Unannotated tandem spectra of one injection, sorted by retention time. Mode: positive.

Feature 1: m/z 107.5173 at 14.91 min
strong (>30%): 75.0103 79.0533 86.0074 93.0200 93.9375 95.9968 104.0166 106.0115
medium (5-30%): 88.9484

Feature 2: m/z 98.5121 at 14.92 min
strong (>30%): 87.0043 96.0092
medium (5-30%): 77.9987 86.0072 95.0111

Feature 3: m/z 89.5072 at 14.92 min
strong (>30%): 87.0046
medium (5-30%): 77.9990 86.0064

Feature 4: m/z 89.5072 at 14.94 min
strong (>30%): 87.0043
medium (5-30%): 77.9989 86.0065

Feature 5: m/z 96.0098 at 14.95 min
strong (>30%): 86.0071 87.0048 96.0096
medium (5-30%): 78.0001 90.9474

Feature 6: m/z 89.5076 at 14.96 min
strong (>30%): 87.0048
medium (5-30%): 77.9992 86.0073

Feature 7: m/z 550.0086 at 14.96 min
strong (>30%): 526.9930 538.4995
medium (5-30%): 115.9610 133.9713 184.9488 525.9967 527.4955 527.9932 539.0023 539.5071
weak (<5%): 537.0038 537.5032

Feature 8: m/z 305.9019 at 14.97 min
strong (>30%): 246.8642 253.8786 264.8725 280.8862 281.8758 282.8844
medium (5-30%): 113.8700 127.9854 128.8745 132.9618 174.8734 180.8860 190.8721 203.8675 208.8803 215.9017 217.8604 226.8922 235.8682 240.0913 240.9127 242.8927 250.8908 254.8892 255.0788 262.8832 276.8953 283.9011

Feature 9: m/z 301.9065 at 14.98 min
strong (>30%): 278.8863 296.8992
medium (5-30%): 108.9602 132.9606 162.8794 177.1143 180.8917 190.8722 198.8999 213.8842 216.8861 222.8992 232.8901 238.8724 240.9123 250.8904 252.9179 253.8753 254.8833 260.8738 262.8808 266.9137 268.9034 276.9030 276.9297 279.9236 288.7987 297.9113

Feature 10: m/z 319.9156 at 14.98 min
strong (>30%): 180.8902 267.8959 295.8891 296.9010
medium (5-30%): 113.9694 132.9749 179.8886 190.8880 205.8819 208.9785 214.8944 215.8952 222.9019 224.9363 226.8917 249.8854 253.8768 254.8428 254.8836 268.1878 269.9001 272.8561 272.9034 276.8919 277.8906 278.8782 290.9072 297.9014

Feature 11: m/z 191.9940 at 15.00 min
strong (>30%): 90.9503 100.9434 129.9774 132.9601 150.9698 167.9719 171.9846
medium (5-30%): 89.9639 97.9684 104.0475 116.9659 118.9413 123.9633 126.9153 130.9655 131.9822 140.9580 141.9602 148.9740 152.1055 153.9782 154.9657 155.9745 163.9969 164.9850 167.0914 173.9852 174.9884

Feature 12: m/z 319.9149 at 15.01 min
strong (>30%): 180.8875 195.8778 249.8867 267.8959 272.8504 278.8888 295.8917 296.8969
medium (5-30%): 127.8597 128.8728 150.9675 162.8814 178.9151 196.9173 209.8948 215.8855 215.9042 231.8719 237.7527 250.8894 253.8810 267.9289 268.9080 276.9064 277.8805 290.9120 294.9494 298.9156

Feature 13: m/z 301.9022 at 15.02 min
strong (>30%): 260.8782 278.8887 296.8972
medium (5-30%): 132.9584 150.9677 176.9128 180.8863 189.8751 197.8891 198.8975 204.8915 208.8849 215.9003 216.8916 222.8998 226.8941 232.8885 240.9162 252.9061 253.8837 254.8883 261.8809 268.9045 276.8882 276.9352 277.8966 280.8841 294.9160

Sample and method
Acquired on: maXis
Sample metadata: run type: pooled QC
Title: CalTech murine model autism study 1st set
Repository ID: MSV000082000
